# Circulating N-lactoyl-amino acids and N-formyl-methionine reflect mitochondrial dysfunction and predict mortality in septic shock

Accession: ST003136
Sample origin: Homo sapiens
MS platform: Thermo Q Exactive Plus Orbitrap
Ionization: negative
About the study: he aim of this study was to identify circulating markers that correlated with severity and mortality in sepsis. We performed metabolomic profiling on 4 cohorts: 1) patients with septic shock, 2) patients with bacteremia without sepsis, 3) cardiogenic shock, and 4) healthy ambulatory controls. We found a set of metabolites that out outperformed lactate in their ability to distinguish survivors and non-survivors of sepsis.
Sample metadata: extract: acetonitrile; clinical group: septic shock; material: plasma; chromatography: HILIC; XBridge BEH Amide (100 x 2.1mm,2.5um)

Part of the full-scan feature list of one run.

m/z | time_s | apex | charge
334.127 | 280 | 9.1e4 | -
145.062 | 280 | 8.9e4 | -
326.125 | 280 | 7.9e4 | -
286.079 | 280 | 7.7e4 | -
76.970 | 280 | 6.7e4 | -
152.048 | 280 | 6.2e4 | -
282.034 | 280 | 5.7e4 | -
196.994 | 280 | 5.7e4 | -
192.088 | 280 | 5.3e4 | -
159.078 | 280 | 5.3e4 | -
87.020 | 280 | 5.3e4 | -
210.077 | 280 | 5.3e4 | -
372.021 | 280 | 4.4e4 | -
299.098 | 280 | 4.3e4 | -
155.046 | 280 | 4.2e4 | -
483.151 | 280 | 3.3e4 | -
197.093 | 280 | 3.1e4 | -
107.025 | 280 | 3.0e4 | -
122.036 | 280 | 3.0e4 | -
332.145 | 280 | 3.0e4 | -
104.007 | 280 | 2.9e4 | -
154.947 | 280 | 2.7e4 | -
282.083 | 280 | 2.6e4 | -
154.062 | 281 | 1.8e5 | -
198.114 | 281 | 1.5e5 | -
158.046 | 281 | 7.3e4 | -
187.109 | 281 | 5.8e4 | -
209.067 | 281 | 5.6e4 | -
182.989 | 281 | 4.2e4 | -
120.057 | 281 | 3.9e4 | -
142.996 | 281 | 3.4e4 | -
196.062 | 281 | 2.8e4 | -
213.113 | 282 | 6.2e5 | 1
291.109 | 282 | 7.4e4 | -
313.115 | 282 | 3.9e4 | -
225.088 | 282 | 3.6e4 | -
159.066 | 282 | 2.6e4 | -
204.014 | 283 | 6.5e5 | -
266.014 | 283 | 1.4e5 | -
286.017 | 283 | 1.3e5 | -
209.057 | 283 | 1.3e5 | -
269.060 | 283 | 1.1e5 | -
599.050 | 283 | 1.0e5 | -
244.006 | 283 | 8.8e4 | -
317.092 | 283 | 6.5e4 | -
171.103 | 283 | 5.1e4 | -
226.996 | 283 | 3.2e4 | -
577.068 | 284 | 3.0e5 | 1
403.122 | 284 | 2.3e5 | -
142.087 | 284 | 1.8e5 | -
157.123 | 284 | 1.3e5 | -
226.058 | 284 | 1.2e5 | -
283.078 | 284 | 1.2e5 | -
490.072 | 284 | 8.4e4 | -
267.010 | 284 | 7.6e4 | -
199.098 | 286 | 6.3e5 | -
140.023 | 286 | 2.6e5 | -
504.133 | 286 | 2.3e5 | -
201.113 | 286 | 1.4e5 | -
409.035 | 286 | 1.3e5 | -
397.116 | 286 | 1.2e5 | -
106.044 | 286 | 6.1e4 | -
782.089 | 286 | 5.7e4 | -
845.196 | 286 | 4.9e4 | -
867.178 | 286 | 4.3e4 | -
468.171 | 287 | 5.3e5 | -
356.099 | 287 | 4.5e5 | 1
112.015 | 287 | 4.0e5 | -
214.102 | 287 | 3.8e5 | -
385.088 | 287 | 3.6e5 | -
171.041 | 287 | 3.5e5 | -
122.000 | 287 | 3.4e5 | -
403.027 | 287 | 3.0e5 | -
322.065 | 287 | 2.6e5 | -
797.096 | 287 | 2.4e5 | 1
608.049 | 287 | 2.3e5 | -
211.002 | 287 | 2.2e5 | -
673.192 | 287 | 1.9e5 | -
445.012 | 287 | 1.1e5 | -
241.988 | 287 | 9.6e4 | -
561.120 | 287 | 9.5e4 | -
162.023 | 287 | 9.3e4 | -
163.040 | 287 | 8.8e4 | -
275.071 | 287 | 8.2e4 | -
107.050 | 287 | 6.5e4 | -
346.038 | 287 | 6.1e4 | -
373.126 | 287 | 5.9e4 | -
181.064 | 287 | 5.4e4 | -
202.049 | 287 | 4.9e4 | -
384.066 | 287 | 4.4e4 | -
467.090 | 287 | 3.4e4 | -
135.020 | 287 | 3.0e4 | -
360.130 | 288 | 4.3e5 | -
111.031 | 288 | 4.1e5 | -
239.991 | 288 | 2.5e5 | -
262.070 | 288 | 2.2e5 | -
305.039 | 288 | 2.1e5 | -
369.110 | 288 | 1.6e5 | -
469.056 | 288 | 1.3e5 | -
339.056 | 288 | 1.1e5 | -
590.109 | 288 | 9.5e4 | -
166.029 | 288 | 9.0e4 | -
281.957 | 288 | 8.1e4 | -
280.084 | 288 | 5.9e4 | -
213.078 | 288 | 5.4e4 | -
541.266 | 288 | 5.0e4 | -
158.939 | 288 | 4.9e4 | -
362.096 | 288 | 4.6e4 | -
264.035 | 289 | 7.0e5 | -
736.131 | 289 | 4.7e5 | -
140.023 | 289 | 2.6e5 | -
166.003 | 289 | 2.0e5 | -
324.073 | 289 | 1.7e5 | 1
88.988 | 289 | 1.2e5 | -
324.094 | 289 | 9.2e4 | -
82.954 | 289 | 8.6e4 | -
217.083 | 289 | 8.3e4 | -
90.010 | 289 | 7.3e4 | -
612.227 | 289 | 6.4e4 | -
171.066 | 289 | 5.7e4 | -
277.074 | 289 | 5.3e4 | -
160.911 | 289 | 3.4e4 | -
280.009 | 289 | 2.8e4 | -
339.092 | 290 | 2.6e5 | -
278.981 | 290 | 2.1e5 | -
117.929 | 290 | 1.2e5 | -
239.092 | 290 | 1.2e5 | -
547.083 | 290 | 9.9e4 | -
122.025 | 290 | 7.4e4 | -
181.000 | 290 | 5.2e4 | -
215.994 | 290 | 2.8e4 | -
675.165 | 291 | 8.3e5 | 1
296.135 | 291 | 7.7e5 | 1
348.070 | 291 | 6.6e5 | 1
191.020 | 291 | 3.8e5 | -
513.141 | 291 | 3.3e5 | -
389.084 | 291 | 2.9e5 | -
362.065 | 291 | 2.7e5 | -
200.986 | 291 | 2.4e5 | -
139.023 | 291 | 1.8e5 | -
134.028 | 291 | 1.5e5 | -
189.088 | 291 | 1.5e5 | -
194.906 | 291 | 1.4e5 | -
152.996 | 291 | 1.3e5 | -
471.126 | 291 | 1.2e5 | -
112.937 | 291 | 1.1e5 | -
384.047 | 291 | 1.1e5 | -
350.109 | 291 | 1.0e5 | -
691.139 | 291 | 8.8e4 | -
466.121 | 291 | 7.6e4 | -
166.013 | 291 | 5.9e4 | -
187.036 | 291 | 5.6e4 | -
199.007 | 291 | 5.5e4 | -
536.162 | 291 | 4.5e4 | -
123.020 | 291 | 3.5e4 | -
183.379 | 291 | 2.7e4 | -
426.014 | 293 | 5.0e5 | -
198.075 | 293 | 4.6e5 | -
483.148 | 293 | 4.3e5 | 1
147.030 | 293 | 3.8e5 | -
117.069 | 293 | 3.0e5 | -
200.969 | 293 | 2.5e5 | -
231.941 | 293 | 1.8e5 | -
136.007 | 293 | 1.6e5 | -
128.029 | 293 | 1.5e5 | -
80.965 | 293 | 1.2e5 | -
678.106 | 293 | 1.1e5 | -
364.062 | 293 | 1.1e5 | -
117.078 | 293 | 1.0e5 | -
547.176 | 293 | 6.6e4 | -
408.091 | 293 | 6.2e4 | -
138.020 | 293 | 4.5e4 | -
265.075 | 293 | 4.1e4 | -
118.005 | 293 | 2.9e4 | -
291.109 | 294 | 4.5e5 | -
273.000 | 294 | 2.1e5 | -
266.067 | 294 | 1.7e5 | -
455.131 | 294 | 1.7e5 | -
620.081 | 294 | 1.7e5 | -
136.892 | 294 | 1.2e5 | -
723.114 | 294 | 1.2e5 | -
576.117 | 294 | 9.4e4 | -
346.966 | 294 | 8.3e4 | -
745.096 | 294 | 8.2e4 | -
190.072 | 294 | 8.1e4 | -
343.995 | 294 | 6.7e4 | -
135.895 | 294 | 3.9e4 | -
329.029 | 295 | 7.3e5 | 1
79.957 | 295 | 6.8e5 | -
116.035 | 295 | 4.9e5 | -
227.961 | 295 | 4.0e5 | -
134.895 | 295 | 4.0e5 | -
194.057 | 295 | 3.7e5 | -
307.047 | 295 | 3.4e5 | -
124.002 | 295 | 3.4e5 | -
319.072 | 295 | 3.4e5 | -
275.032 | 295 | 2.7e5 | -
418.001 | 295 | 2.4e5 | -
257.078 | 295 | 2.3e5 | -
286.978 | 295 | 1.8e5 | -
